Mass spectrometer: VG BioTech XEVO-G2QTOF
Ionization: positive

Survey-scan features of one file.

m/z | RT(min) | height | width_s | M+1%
261.127 | 4.61 | 2.4e2 | 4 | -
125.096 | 4.61 | 2.1e2 | 3 | -
240.066 | 4.61 | 8.6e1 | 2 | -
175.111 | 4.61 | 6.0e1 | 9 | -
590.281 | 4.62 | 7.2e3 | 5 | 37
572.269 | 4.62 | 1.5e3 | 3 | -
169.086 | 4.62 | 1.1e3 | 4 | -
263.147 | 4.62 | 5.4e2 | 8 | -
123.080 | 4.62 | 4.4e2 | 4 | -
209.096 | 4.62 | 3.5e2 | 4 | -
149.094 | 4.62 | 3.2e2 | 3 | -
415.227 | 4.62 | 3.0e2 | 8 | -
125.060 | 4.62 | 1.8e2 | 4 | -
199.111 | 4.62 | 1.3e2 | 5 | -
237.136 | 4.62 | 6.5e1 | 7 | -
237.124 | 4.62 | 5.9e1 | 7 | -
287.137 | 4.62 | 4.2e1 | 4 | -
133.101 | 4.76 | 5.7e2 | 2 | -
441.295 | 4.78 | 8.3e1 | 5 | -
183.119 | 4.79 | 2.0e1 | 5 | -
157.099 | 4.82 | 4.2e1 | 4 | -
193.158 | 4.88 | 1.1e3 | 3 | -
135.116 | 4.88 | 1.0e3 | 3 | 14
119.084 | 4.88 | 2.6e2 | 5 | -
123.078 | 4.88 | 5.4e1 | 3 | -
175.148 | 4.89 | 6.0e2 | 3 | -
109.100 | 4.89 | 3.4e2 | 3 | -
624.285 | 4.99 | 2.2e3 | 4 | -
438.193 | 4.99 | 2.1e3 | 3 | 23
606.274 | 4.99 | 1.7e3 | 3 | -
169.085 | 4.99 | 8.8e2 | 4 | -
420.183 | 4.99 | 6.4e2 | 4 | -
122.027 | 4.99 | 5.9e2 | 4 | -
626.294 | 4.99 | 1.7e2 | 4 | -
608.279 | 5.00 | 2.0e2 | 4 | -
423.306 | 5.11 | 9.2e1 | 4 | -
253.192 | 5.13 | 1.0e2 | 4 | -
608.286 | 5.24 | 2.5e3 | 3 | 35
422.199 | 5.24 | 2.5e3 | 3 | -
590.279 | 5.24 | 2.0e3 | 3 | -
122.026 | 5.24 | 1.4e3 | 3 | 7
301.180 | 5.24 | 9.9e2 | 3 | -
169.084 | 5.25 | 1.1e3 | 3 | 9
123.082 | 5.25 | 2.0e2 | 4 | -
263.143 | 5.25 | 7.0e1 | 4 | -
433.243 | 5.25 | 6.9e1 | 4 | -
572.270 | 5.25 | 6.5e1 | 3 | -
273.187 | 5.25 | 5.9e1 | 3 | -
173.098 | 5.26 | 2.5e2 | 2 | -
485.255 | 5.34 | 1.1e3 | 2 | -
283.169 | 5.34 | 7.4e2 | 5 | -
301.187 | 5.34 | 1.8e2 | 4 | -
486.245 | 5.35 | 1.3e2 | 4 | -
281.152 | 5.41 | 9.3e1 | 6 | -
585.237 | 5.41 | 6.1e1 | 5 | -
467.242 | 5.42 | 3.8e2 | 5 | -
431.223 | 5.42 | 1.8e2 | 6 | 21
169.086 | 5.46 | 1.4e3 | 8 | 16
503.262 | 5.46 | 1.1e3 | 6 | -
449.237 | 5.46 | 2.9e2 | 6 | -
583.221 | 5.47 | 8.5e2 | 7 | -
107.085 | 5.47 | 9.4e1 | 11 | -
125.056 | 5.47 | 7.5e1 | 8 | -
125.094 | 5.51 | 1.7e2 | 8 | -
123.080 | 5.52 | 4.6e2 | 7 | -
95.084 | 5.55 | 4.1e1 | 6 | -
145.103 | 5.71 | 8.0e1 | 6 | -
441.301 | 5.72 | 1.8e3 | 3 | -
157.102 | 5.72 | 2.4e2 | 4 | -
253.194 | 5.72 | 2.2e2 | 4 | -
197.130 | 5.72 | 7.9e1 | 4 | -
105.068 | 5.74 | 3.9e1 | 9 | -
225.160 | 5.75 | 9.8e1 | 7 | -
147.117 | 5.79 | 3.9e1 | 15 | -
531.211 | 5.84 | 1.7e2 | 9 | -
567.228 | 5.85 | 1.7e3 | 7 | -
433.229 | 5.85 | 6.1e1 | 4 | -
569.232 | 5.86 | 2.3e2 | 7 | -
415.227 | 5.86 | 1.4e2 | 6 | -
151.075 | 5.86 | 8.8e1 | 6 | -
382.134 | 5.86 | 3.6e1 | 3 | -
169.086 | 5.88 | 1.9e3 | 8 | 15
123.079 | 5.88 | 2.4e2 | 7 | -
125.094 | 5.88 | 1.8e2 | 4 | -
191.103 | 5.88 | 3.7e1 | 9 | -
469.249 | 5.89 | 4.6e1 | 8 | -
169.085 | 6.04 | 4.9e2 | 3 | -
123.079 | 6.04 | 7.9e1 | 3 | -
169.084 | 6.25 | 7.9e1 | 5 | -
424.296 | 6.29 | 1.0e2 | 2 | -
405.277 | 6.30 | 1.3e2 | 3 | -
707.355 | 6.30 | 3.1e2 | 2 | 45
441.304 | 6.30 | 4.2e1 | 1 | -
424.287 | 6.31 | 7.6e1 | 2 | -
709.378 | 6.32 | 9.8e1 | 1 | -
451.252 | 6.40 | 2.5e2 | 3 | -
159.119 | 6.48 | 6.7e1 | 2 | -
195.111 | 6.68 | 7.0e1 | 4 | -
423.293 | 6.69 | 1.1e3 | 4 | -
95.086 | 6.69 | 8.1e1 | 6 | -
